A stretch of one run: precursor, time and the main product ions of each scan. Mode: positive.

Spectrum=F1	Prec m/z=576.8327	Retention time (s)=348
peak 102.068 53
peak 124.080 40
peak 133.086 100
peak 144.076 22
peak 146.093 21
peak 155.097 16
peak 166.087 24
peak 177.112 46
peak 178.113 14
peak 188.102 13
END

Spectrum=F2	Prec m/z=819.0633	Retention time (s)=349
peak 110.072 25
peak 120.081 30
peak 171.112 29
peak 199.107 45
peak 221.112 24
peak 318.165 100
peak 319.167 19
peak 337.198 20
peak 365.190 27
peak 436.229 19
END

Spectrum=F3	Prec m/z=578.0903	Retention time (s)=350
peak 102.067 55
peak 124.080 37
peak 133.086 100
peak 144.075 28
peak 146.094 21
peak 155.098 15
peak 166.089 20
peak 175.091 17
peak 177.111 68
peak 188.101 21
END

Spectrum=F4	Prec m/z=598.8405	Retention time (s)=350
peak 102.068 48
peak 124.080 21
peak 131.063 23
peak 133.086 100
peak 144.076 67
peak 146.092 31
peak 166.090 59
peak 177.112 85
peak 188.102 38
peak 221.138 51
END

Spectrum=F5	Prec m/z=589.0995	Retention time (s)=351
peak 102.067 67
peak 124.080 50
peak 133.086 100
peak 146.093 32
peak 155.100 18
peak 166.090 32
peak 175.093 19
peak 177.111 69
peak 221.138 19
peak 587.328 16
END

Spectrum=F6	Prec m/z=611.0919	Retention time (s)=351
peak 102.068 20
peak 124.081 32
peak 133.085 100
peak 144.077 56
peak 146.093 21
peak 166.089 23
peak 177.112 53
peak 196.085 18
peak 609.329 19
peak 611.086 45
END

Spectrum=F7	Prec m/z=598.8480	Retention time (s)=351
peak 102.068 39
peak 124.081 44
peak 133.086 100
peak 134.089 14
peak 144.076 28
peak 146.093 22
peak 155.098 34
peak 166.088 25
peak 177.111 71
peak 188.103 14
END

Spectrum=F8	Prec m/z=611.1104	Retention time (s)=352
peak 102.068 44
peak 124.080 44
peak 133.086 100
peak 144.075 33
peak 146.092 36
peak 155.097 24
peak 166.089 23
peak 177.112 64
peak 221.137 19
peak 609.333 16
END

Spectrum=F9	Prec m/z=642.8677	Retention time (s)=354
peak 102.068 21
peak 124.081 21
peak 133.086 100
peak 144.076 92
peak 146.094 22
peak 166.089 50
peak 177.112 73
peak 188.102 35
peak 221.139 36
peak 232.129 24
END

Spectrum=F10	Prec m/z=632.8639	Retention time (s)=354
peak 102.067 32
peak 124.080 30
peak 133.086 100
peak 144.076 18
peak 146.093 21
peak 155.098 14
peak 166.089 14
peak 177.112 48
peak 188.102 14
peak 210.116 10
END

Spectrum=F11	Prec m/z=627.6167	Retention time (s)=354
peak 102.067 43
peak 124.081 19
peak 133.086 100
peak 144.075 55
peak 146.094 26
peak 166.090 39
peak 168.106 21
peak 177.112 68
peak 188.102 42
peak 221.138 18
END

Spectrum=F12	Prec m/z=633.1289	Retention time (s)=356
peak 102.068 43
peak 124.081 41
peak 133.086 100
peak 144.076 26
peak 146.094 34
peak 155.098 18
peak 166.089 14
peak 177.112 53
peak 188.102 14
peak 221.137 14
END

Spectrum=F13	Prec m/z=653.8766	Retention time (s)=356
peak 102.067 46
peak 124.080 30
peak 133.086 100
peak 144.076 51
peak 146.093 35
peak 155.098 19
peak 166.090 35
peak 177.112 77
peak 188.102 26
peak 221.137 33
END

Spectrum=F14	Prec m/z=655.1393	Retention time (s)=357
peak 102.068 41
peak 124.080 43
peak 133.086 100
peak 144.076 24
peak 146.092 23
peak 155.098 16
peak 166.088 19
peak 177.111 59
peak 188.101 11
peak 221.136 17
END

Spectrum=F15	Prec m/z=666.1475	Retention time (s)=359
peak 102.068 46
peak 124.080 46
peak 133.086 100
peak 144.075 27
peak 146.093 43
peak 155.099 21
peak 166.089 16
peak 177.112 68
peak 188.102 17
peak 221.136 20
END

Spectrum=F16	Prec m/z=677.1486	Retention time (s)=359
peak 102.068 37
peak 124.080 35
peak 133.086 100
peak 144.076 13
peak 146.093 28
peak 155.098 18
peak 166.089 21
peak 168.106 12
peak 177.111 57
peak 188.101 16
END

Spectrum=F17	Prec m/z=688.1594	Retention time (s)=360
peak 102.067 46
peak 124.081 45
peak 133.086 100
peak 144.076 25
peak 146.094 28
peak 155.099 21
peak 166.089 19
peak 177.112 61
peak 188.101 14
peak 221.136 18
END

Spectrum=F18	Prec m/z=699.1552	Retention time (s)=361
peak 102.068 44
peak 124.080 43
peak 133.086 100
peak 144.077 23
peak 146.093 29
peak 155.098 26
peak 166.089 17
peak 168.106 14
peak 177.112 63
peak 188.103 12
END

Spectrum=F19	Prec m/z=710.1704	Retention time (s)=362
peak 102.068 43
peak 124.080 45
peak 133.086 100
peak 144.076 32
peak 146.093 24
peak 155.098 24
peak 166.088 18
peak 177.111 64
peak 188.102 17
peak 221.136 19
END

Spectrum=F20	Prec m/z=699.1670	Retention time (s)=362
peak 102.068 28
peak 124.081 32
peak 133.086 100
peak 144.076 16
peak 146.094 29
peak 155.099 20
peak 166.089 17
peak 177.112 56
peak 188.102 12
peak 221.137 18
END

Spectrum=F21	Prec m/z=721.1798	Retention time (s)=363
peak 102.068 38
peak 124.081 37
peak 133.086 100
peak 144.077 20
peak 146.094 24
peak 155.098 16
peak 166.090 16
peak 177.112 60
peak 188.102 12
peak 221.138 20
END

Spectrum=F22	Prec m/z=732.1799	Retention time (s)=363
peak 102.067 32
peak 124.080 31
peak 133.086 100
peak 144.077 25
peak 146.093 31
peak 155.099 19
peak 166.090 26
peak 168.106 13
peak 177.112 71
peak 221.137 20
END

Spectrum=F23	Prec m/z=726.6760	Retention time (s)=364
peak 102.068 37
peak 124.080 30
peak 133.086 100
peak 144.076 38
peak 146.093 30
peak 155.099 20
peak 166.089 39
peak 177.112 67
peak 188.103 32
peak 221.138 21
END

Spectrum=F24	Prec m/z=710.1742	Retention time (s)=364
peak 102.068 38
peak 124.080 43
peak 133.087 100
peak 144.077 25
peak 146.093 43
peak 155.097 28
peak 166.090 15
peak 168.104 12
peak 177.112 81
peak 221.138 19
END

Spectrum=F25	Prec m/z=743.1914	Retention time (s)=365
peak 102.068 39
peak 124.080 37
peak 133.086 100
peak 144.077 17
peak 146.093 31
peak 155.098 20
peak 166.090 12
peak 177.112 53
peak 188.101 12
peak 221.137 12
END

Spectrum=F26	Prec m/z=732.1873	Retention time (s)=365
peak 102.068 53
peak 124.081 52
peak 133.086 100
peak 144.076 22
peak 146.093 38
peak 155.099 25
peak 166.089 13
peak 177.112 69
peak 188.102 15
peak 221.137 16
END

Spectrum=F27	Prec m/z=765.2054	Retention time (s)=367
peak 102.068 41
peak 124.080 42
peak 133.087 100
peak 144.076 22
peak 146.093 35
peak 155.099 29
peak 166.089 20
peak 177.111 67
peak 199.124 12
peak 221.137 18
END

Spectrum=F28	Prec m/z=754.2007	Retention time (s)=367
peak 102.068 33
peak 124.081 37
peak 133.086 100
peak 144.076 17
peak 146.093 28
peak 155.098 18
peak 166.089 15
peak 177.112 64
peak 188.102 13
peak 221.137 14
END

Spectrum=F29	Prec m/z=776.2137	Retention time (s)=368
peak 102.068 36
peak 124.080 41
peak 133.086 100
peak 144.076 21
peak 146.093 28
peak 155.098 16
peak 166.090 14
peak 168.105 12
peak 177.112 63
peak 221.138 15
END

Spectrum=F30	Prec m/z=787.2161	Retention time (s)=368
peak 102.068 39
peak 124.080 28
peak 133.086 100
peak 144.077 13
peak 146.093 30
peak 155.098 24
peak 166.089 15
peak 168.106 12
peak 177.112 63
peak 221.137 15
END

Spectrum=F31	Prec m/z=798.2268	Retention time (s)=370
peak 102.068 44
peak 124.080 50
peak 133.087 100
peak 144.077 15
peak 146.093 31
peak 155.098 29
peak 166.090 14
peak 177.111 69
peak 188.102 14
peak 221.138 20
END

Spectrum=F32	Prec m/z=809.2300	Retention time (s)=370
peak 102.068 34
peak 124.081 39
peak 133.086 100
peak 144.077 22
peak 146.093 33
peak 155.098 22
peak 166.090 14
peak 168.106 12
peak 177.112 68
peak 221.138 17
END

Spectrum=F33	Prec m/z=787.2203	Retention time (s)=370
peak 102.067 39
peak 124.080 42
peak 133.086 100
peak 144.076 21
peak 146.093 32
peak 155.098 18
peak 166.090 13
peak 168.107 14
peak 177.112 61
peak 221.137 17
END

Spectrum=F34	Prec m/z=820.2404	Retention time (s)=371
peak 102.068 31
peak 124.081 38
peak 133.086 100
peak 144.077 17
peak 146.093 32
peak 155.099 19
peak 166.089 14
peak 168.106 14
peak 177.112 73
peak 221.137 22
END

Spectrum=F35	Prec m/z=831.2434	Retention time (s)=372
peak 102.068 39
peak 124.081 37
peak 133.086 100
peak 144.077 22
peak 146.093 36
peak 155.099 21
peak 166.089 17
peak 168.106 13
peak 177.112 75
peak 221.138 25
END

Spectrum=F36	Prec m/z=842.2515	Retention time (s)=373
peak 102.068 37
peak 124.080 38
peak 133.086 100
peak 144.077 20
peak 146.093 26
peak 155.098 16
peak 166.089 16
peak 168.107 14
peak 177.111 57
peak 221.137 18
END

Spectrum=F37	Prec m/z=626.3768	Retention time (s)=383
peak 102.068 53
peak 124.080 52
peak 133.086 100
peak 144.077 23
peak 146.093 28
peak 155.099 23
peak 166.089 17
peak 177.112 63
peak 221.138 17
peak 623.031 28
END

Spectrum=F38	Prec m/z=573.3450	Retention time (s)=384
peak 102.068 50
peak 124.081 38
peak 133.086 100
peak 144.076 19
peak 146.094 31
peak 155.099 12
peak 166.090 14
peak 168.106 11
peak 177.112 48
peak 196.086 13
END

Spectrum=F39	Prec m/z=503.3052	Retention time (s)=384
peak 102.068 78
peak 124.080 34
peak 133.085 100
peak 139.033 32
peak 146.094 46
peak 152.062 65
peak 155.098 31
peak 174.072 33
peak 177.111 76
peak 196.082 31
END

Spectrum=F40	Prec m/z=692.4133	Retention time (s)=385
peak 102.067 41
peak 124.081 48
peak 133.086 100
peak 144.076 29
peak 146.093 34
peak 166.089 26
peak 168.107 16
peak 177.111 58
peak 188.101 20
peak 221.137 16
END

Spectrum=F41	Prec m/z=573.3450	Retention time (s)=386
peak 102.068 59
peak 124.081 58
peak 133.086 100
peak 137.064 13
peak 144.078 18
peak 146.094 41
peak 166.089 15
peak 174.072 13
peak 177.112 72
peak 188.101 12
END

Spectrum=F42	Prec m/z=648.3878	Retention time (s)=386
peak 102.068 46
peak 124.080 38
peak 133.086 100
peak 144.076 35
peak 146.093 27
peak 155.099 12
peak 166.090 25
peak 177.111 64
peak 188.102 21
peak 221.136 11
END

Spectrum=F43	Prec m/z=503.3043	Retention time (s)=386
peak 102.068 32
peak 124.079 41
peak 131.058 30
peak 133.087 100
peak 152.062 31
peak 174.073 46
peak 177.111 32
peak 189.042 29
peak 196.083 30
peak 233.070 33
END

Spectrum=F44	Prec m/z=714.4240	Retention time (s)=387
peak 102.068 47
peak 124.081 53
peak 133.086 95
peak 144.076 41
peak 146.092 33
peak 166.089 39
peak 168.108 25
peak 177.112 100
peak 188.102 39
peak 221.137 25
END

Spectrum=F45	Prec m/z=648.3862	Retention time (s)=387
peak 102.067 47
peak 124.080 36
peak 133.086 100
peak 144.077 41
peak 146.093 40
peak 155.098 21
peak 166.089 40
peak 177.112 72
peak 188.100 29
peak 210.114 21
END

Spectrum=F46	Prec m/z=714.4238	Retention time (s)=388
peak 102.067 32
peak 124.080 24
peak 133.086 100
peak 144.077 48
peak 146.092 22
peak 166.088 29
peak 177.111 61
peak 188.101 37
peak 210.114 23
peak 221.138 26
END

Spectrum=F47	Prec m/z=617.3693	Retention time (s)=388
peak 102.067 48
peak 124.080 48
peak 133.086 100
peak 144.076 40
peak 146.093 41
peak 166.088 29
peak 168.107 20
peak 177.112 77
peak 221.137 23
peak 233.068 19
END

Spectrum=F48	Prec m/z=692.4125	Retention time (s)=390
peak 102.068 78
peak 124.080 58
peak 133.086 99
peak 144.076 69
peak 146.093 33
peak 166.089 65
peak 177.111 100
peak 188.103 47
peak 210.116 25
peak 221.136 37
END

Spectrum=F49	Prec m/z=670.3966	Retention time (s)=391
peak 102.068 28
peak 124.081 55
peak 133.086 100
peak 144.076 37
peak 146.092 38
peak 166.089 34
peak 177.112 69
peak 188.102 21
peak 210.112 21
peak 232.127 24
END

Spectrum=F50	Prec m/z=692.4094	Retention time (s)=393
peak 102.068 36
peak 124.081 20
peak 133.086 100
peak 144.077 56
peak 146.093 49
peak 155.097 18
peak 166.090 22
peak 177.111 61
peak 188.104 36
peak 221.137 14
END

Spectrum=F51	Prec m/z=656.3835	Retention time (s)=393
peak 102.068 38
peak 124.081 55
peak 133.086 100
peak 144.077 27
peak 146.093 27
peak 155.098 22
peak 166.091 36
peak 177.110 64
peak 188.102 26
peak 210.115 27
END

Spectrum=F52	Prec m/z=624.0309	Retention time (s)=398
peak 393.970 3
peak 413.973 3
peak 455.985 3
peak 475.990 3
peak 477.987 6
peak 540.004 12
peak 541.005 2
peak 558.016 4
peak 622.029 100
peak 624.028 3
END

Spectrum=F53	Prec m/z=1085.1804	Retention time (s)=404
peak 120.081 69
peak 129.102 100
peak 216.095 44
peak 259.106 38
peak 277.114 39
peak 716.440 66
peak 823.510 42
peak 824.009 50
peak 889.531 46
peak 1047.111 47
END

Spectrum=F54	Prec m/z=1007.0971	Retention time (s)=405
peak 120.081 100
peak 129.102 60
peak 216.098 25
peak 259.104 31
peak 716.439 38
peak 772.977 24
peak 823.504 43
peak 824.012 24
peak 889.025 24
peak 889.522 20
END

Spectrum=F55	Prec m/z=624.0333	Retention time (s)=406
peak 393.970 3
peak 413.978 3
peak 415.971 2
peak 455.986 3
peak 475.992 3
peak 477.989 5
peak 540.005 14
peak 558.014 4
peak 622.029 100
peak 624.034 2
END

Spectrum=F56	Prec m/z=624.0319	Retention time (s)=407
peak 331.953 2
peak 393.970 3
peak 413.974 2
peak 455.989 3
peak 475.994 3
peak 477.988 5
peak 540.006 14
peak 558.016 5
peak 622.029 100
peak 624.032 3
END

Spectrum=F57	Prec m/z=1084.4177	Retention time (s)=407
peak 120.081 100
peak 129.102 69
peak 259.107 95
peak 476.748 48
peak 630.908 53
peak 716.445 58
peak 716.941 54
peak 824.002 47
peak 889.534 72
peak 1047.598 58
END

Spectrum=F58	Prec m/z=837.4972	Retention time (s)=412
peak 110.071 39
peak 120.083 52
peak 121.085 23
peak 129.103 100
peak 130.062 23
peak 136.075 34
peak 159.088 24
peak 209.100 28
peak 220.108 20
peak 245.067 21
END

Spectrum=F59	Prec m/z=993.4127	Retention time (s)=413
peak 110.070 75
peak 120.081 100
peak 129.101 67
peak 136.074 57
peak 186.084 39
peak 220.107 45
peak 237.133 85
peak 251.138 38
peak 609.821 38
peak 814.091 39
END

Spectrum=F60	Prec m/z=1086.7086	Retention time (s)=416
peak 102.057 59
peak 110.072 51
peak 120.080 100
peak 129.102 92
peak 216.095 50
peak 716.458 55
peak 824.511 51
peak 997.079 52
peak 1047.100 75
peak 1047.589 62
END

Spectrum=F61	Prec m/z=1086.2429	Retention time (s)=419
peak 120.080 100
peak 129.102 70
peak 226.119 40
peak 259.103 34
peak 717.438 31
peak 823.510 36
peak 840.393 35
peak 889.525 45
peak 1039.069 34
peak 1047.087 35
END

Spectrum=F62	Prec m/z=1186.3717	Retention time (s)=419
peak 133.060 51
peak 136.078 43
peak 226.081 41
peak 244.091 92
peak 245.095 46
peak 250.116 47
peak 340.148 48
peak 357.138 100
peak 357.172 54
peak 358.141 45
END

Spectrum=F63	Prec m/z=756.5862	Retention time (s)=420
peak 110.072 72
peak 120.081 100
peak 129.102 55
peak 136.076 58
peak 157.132 37
peak 159.088 25
peak 185.163 31
peak 209.099 29
peak 212.103 25
peak 213.089 37
END

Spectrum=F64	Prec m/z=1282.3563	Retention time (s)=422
peak 120.082 37
peak 129.100 27
peak 229.080 32
peak 233.094 32
peak 244.091 100
peak 246.106 35
peak 357.136 73
peak 357.173 30
peak 453.177 25
peak 470.225 31
END

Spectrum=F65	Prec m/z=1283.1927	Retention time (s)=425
peak 133.059 36
peak 191.102 42
peak 229.080 55
peak 244.092 100
peak 245.099 34
peak 246.106 43
peak 328.145 38
peak 357.139 93
peak 358.142 49
peak 407.153 37
END

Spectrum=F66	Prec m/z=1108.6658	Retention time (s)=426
peak 120.082 49
peak 136.074 33
peak 227.104 31
peak 229.083 32
peak 244.091 100
peak 246.108 63
peak 249.123 29
peak 357.136 45
peak 357.173 37
peak 470.222 29
END

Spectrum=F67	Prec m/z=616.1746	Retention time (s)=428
peak 188.104 3
peak 498.147 4
peak 543.146 2
peak 555.162 3
peak 556.166 3
peak 557.160 42
peak 558.168 13
peak 559.164 4
peak 614.184 5
peak 616.174 100
END

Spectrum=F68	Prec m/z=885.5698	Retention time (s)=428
peak 110.071 38
peak 120.081 100
peak 129.102 95
peak 136.075 41
peak 159.090 72
peak 171.113 23
peak 186.125 23
peak 630.421 23
peak 716.944 24
peak 824.012 22
END

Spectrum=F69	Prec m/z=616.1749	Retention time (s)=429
peak 498.150 5
peak 499.152 2
peak 543.148 2
peak 555.169 4
peak 556.164 2
peak 557.162 49
peak 558.165 16
peak 559.170 5
peak 614.179 6
peak 616.175 100
END

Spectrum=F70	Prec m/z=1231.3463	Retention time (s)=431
peak 245.102 9
peak 498.150 14
peak 571.174 30
peak 572.178 17
peak 597.150 10
peak 613.171 18
peak 615.167 100
peak 616.170 52
peak 617.189 12
peak 1231.361 49
END

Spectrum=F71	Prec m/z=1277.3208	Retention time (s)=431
peak 102.058 14
peak 188.089 13
peak 244.089 18
peak 571.178 17
peak 615.169 100
peak 616.173 85
peak 617.171 20
peak 1231.345 40
peak 1232.344 25
peak 1233.352 34
END

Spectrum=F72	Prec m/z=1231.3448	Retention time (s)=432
peak 120.080 6
peak 498.145 6
peak 571.177 21
peak 572.191 9
peak 615.166 100
peak 616.174 45
peak 617.175 20
peak 618.175 7
peak 1229.350 7
peak 1231.352 29
END

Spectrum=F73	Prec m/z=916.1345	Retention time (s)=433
peak 110.072 21
peak 120.081 39
peak 129.102 100
peak 136.076 28
peak 159.092 61
peak 242.184 20
peak 288.130 30
peak 358.201 23
peak 616.172 50
peak 617.182 22
END

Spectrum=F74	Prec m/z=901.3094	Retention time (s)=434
peak 110.072 11
peak 120.082 21
peak 129.102 22
peak 136.076 13
peak 159.092 15
peak 331.165 11
peak 403.153 9
peak 614.168 10
peak 616.175 100
peak 617.175 29
END

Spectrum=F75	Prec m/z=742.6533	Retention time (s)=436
peak 120.083 75
peak 129.104 100
peak 136.073 47
peak 173.125 27
peak 187.067 26
peak 191.077 33
peak 277.114 31
peak 564.257 31
peak 716.436 32
peak 716.952 26
END

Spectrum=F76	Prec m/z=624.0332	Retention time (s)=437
peak 393.969 3
peak 413.976 3
peak 415.971 2
peak 455.986 3
peak 475.992 4
peak 477.987 6
peak 540.005 14
peak 558.016 5
peak 622.029 100
peak 624.030 3
END

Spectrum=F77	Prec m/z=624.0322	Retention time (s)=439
peak 393.970 4
peak 413.977 3
peak 415.968 3
peak 455.985 3
peak 475.993 3
peak 477.987 5
peak 540.005 13
peak 558.017 5
peak 622.029 100
peak 624.034 2
END

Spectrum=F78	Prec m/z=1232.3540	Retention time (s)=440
peak 120.082 31
peak 129.102 34
peak 136.072 19
peak 138.059 32
peak 201.122 19
peak 318.199 19
peak 571.172 25
peak 615.169 100
peak 616.163 54
peak 617.177 22
END

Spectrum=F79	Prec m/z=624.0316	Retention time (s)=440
peak 393.969 5
peak 413.975 3
peak 415.973 3
peak 455.986 3
peak 475.994 3
peak 477.987 8
peak 540.005 15
peak 541.009 3
peak 558.015 6
peak 622.029 100
END

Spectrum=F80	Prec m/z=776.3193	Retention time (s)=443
peak 110.071 11
peak 120.079 11
peak 129.102 27
peak 133.090 10
peak 136.077 16
peak 215.135 12
peak 299.137 22
peak 313.154 100
peak 314.158 18
peak 475.167 30
END

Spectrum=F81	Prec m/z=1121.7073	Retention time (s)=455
peak 120.082 76
peak 136.076 63
peak 204.134 64
peak 244.088 45
peak 314.116 47
peak 315.128 54
peak 326.169 100
peak 454.223 50
peak 794.398 50
peak 907.495 55
END

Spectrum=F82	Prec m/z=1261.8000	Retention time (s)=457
peak 204.132 55
peak 314.116 80
peak 315.126 84
peak 326.168 100
peak 454.225 72
peak 525.262 52
peak 631.326 69
peak 794.406 47
peak 907.484 59
peak 1020.575 62
END

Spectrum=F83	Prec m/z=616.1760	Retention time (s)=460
peak 146.094 5
peak 411.228 2
peak 498.151 4
peak 499.149 3
peak 555.175 5
peak 556.173 3
peak 557.163 55
peak 558.164 12
peak 614.180 10
peak 616.173 100
END

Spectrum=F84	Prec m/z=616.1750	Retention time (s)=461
peak 233.072 3
peak 286.137 3
peak 393.209 3
peak 498.142 5
peak 555.162 7
peak 557.160 45
peak 558.166 23
peak 559.172 5
peak 614.183 4
peak 616.175 100
END

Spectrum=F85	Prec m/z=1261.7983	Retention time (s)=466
peak 129.101 71
peak 136.074 69
peak 183.147 73
peak 204.134 73
peak 242.150 58
peak 314.115 60
peak 326.169 100
peak 454.231 64
peak 794.409 100
peak 907.492 93
END

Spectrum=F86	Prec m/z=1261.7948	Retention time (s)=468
peak 129.103 54
peak 136.075 49
peak 204.132 48
peak 314.114 61
peak 326.169 100
peak 454.225 51
peak 525.267 57
peak 794.407 69
peak 1020.555 47
peak 1091.603 53
END

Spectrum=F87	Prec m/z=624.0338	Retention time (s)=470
peak 331.953 2
peak 393.968 4
peak 455.985 3
peak 475.991 3
peak 477.988 5
peak 540.005 14
peak 541.004 2
peak 558.015 5
peak 622.029 100
peak 624.032 2
END

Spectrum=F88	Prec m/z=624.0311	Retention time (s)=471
peak 393.969 4
peak 413.975 3
peak 415.970 3
peak 455.987 4
peak 475.993 3
peak 477.988 5
peak 540.004 13
peak 558.014 4
peak 622.029 100
peak 624.030 3
END

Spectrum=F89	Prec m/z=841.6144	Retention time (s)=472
peak 110.072 58
peak 120.082 100
peak 129.101 51
peak 136.077 84
peak 183.150 45
peak 240.133 34
peak 244.093 36
peak 315.127 38
peak 326.172 42
peak 454.232 41
END

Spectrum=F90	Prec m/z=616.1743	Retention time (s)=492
peak 319.308 7
peak 349.959 8
peak 498.146 9
peak 515.801 8
peak 557.161 44
peak 558.001 10
peak 558.160 23
peak 601.152 7
peak 614.181 11
peak 616.175 100
END

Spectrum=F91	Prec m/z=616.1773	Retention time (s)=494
peak 131.061 5
peak 177.090 4
peak 279.816 5
peak 433.742 5
peak 555.154 6
peak 555.190 6
peak 557.160 33
peak 558.166 19
peak 614.171 9
peak 616.175 100
END

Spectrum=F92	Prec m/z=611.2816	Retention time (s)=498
peak 279.110 8
peak 285.124 17
peak 311.138 100
peak 312.138 31
peak 313.153 11
peak 463.216 9
peak 493.221 9
peak 537.246 12
peak 538.256 8
peak 611.280 74
END

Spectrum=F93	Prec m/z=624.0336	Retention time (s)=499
peak 331.953 2
peak 393.969 2
peak 413.973 2
peak 475.992 3
peak 477.987 5
peak 540.004 13
peak 541.006 2
peak 558.016 5
peak 622.028 100
peak 624.032 2
END

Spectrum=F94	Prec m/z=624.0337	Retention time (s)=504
peak 393.971 3
peak 413.975 2
peak 415.970 3
peak 455.985 3
peak 475.992 3
peak 477.989 5
peak 540.005 14
peak 558.014 5
peak 622.029 100
peak 624.031 3
END

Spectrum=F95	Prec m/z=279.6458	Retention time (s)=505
peak 104.108 38
peak 112.991 39
peak 118.920 36
peak 124.999 25
peak 136.931 20
peak 162.949 39
peak 166.062 27
peak 180.958 28
peak 184.072 100
peak 210.968 19
END

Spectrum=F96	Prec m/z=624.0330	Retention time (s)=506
peak 331.953 2
peak 393.971 3
peak 413.975 2
peak 455.986 3
peak 475.992 3
peak 477.988 7
peak 540.005 14
peak 558.016 5
peak 622.028 100
peak 624.031 3
END

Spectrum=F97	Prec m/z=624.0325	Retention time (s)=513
peak 331.953 3
peak 393.969 4
peak 413.975 3
peak 455.986 4
peak 475.995 5
peak 477.988 5
peak 540.005 16
peak 558.015 5
peak 622.028 100
peak 624.032 3
END

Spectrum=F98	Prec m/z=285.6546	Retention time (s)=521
peak 112.991 38
peak 124.999 39
peak 135.922 27
peak 136.931 61
peak 154.945 27
peak 162.946 48
peak 184.073 100
peak 192.957 35
peak 210.970 47
peak 228.976 33
END

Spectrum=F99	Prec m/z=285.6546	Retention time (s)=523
peak 104.109 61
peak 118.920 35
peak 136.933 68
peak 149.032 37
peak 154.940 33
peak 162.947 42
peak 180.958 29
peak 184.074 100
peak 192.956 39
peak 212.885 24
END

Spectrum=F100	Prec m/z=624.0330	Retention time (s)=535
peak 351.961 2
peak 393.970 4
peak 455.983 3
peak 475.990 3
peak 477.988 7
peak 540.006 14
peak 541.005 2
peak 558.016 5
peak 622.029 100
peak 624.032 3
END

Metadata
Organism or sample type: Homo sapiens
Instrument: maXis
This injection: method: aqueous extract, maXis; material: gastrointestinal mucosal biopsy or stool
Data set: Human dataset
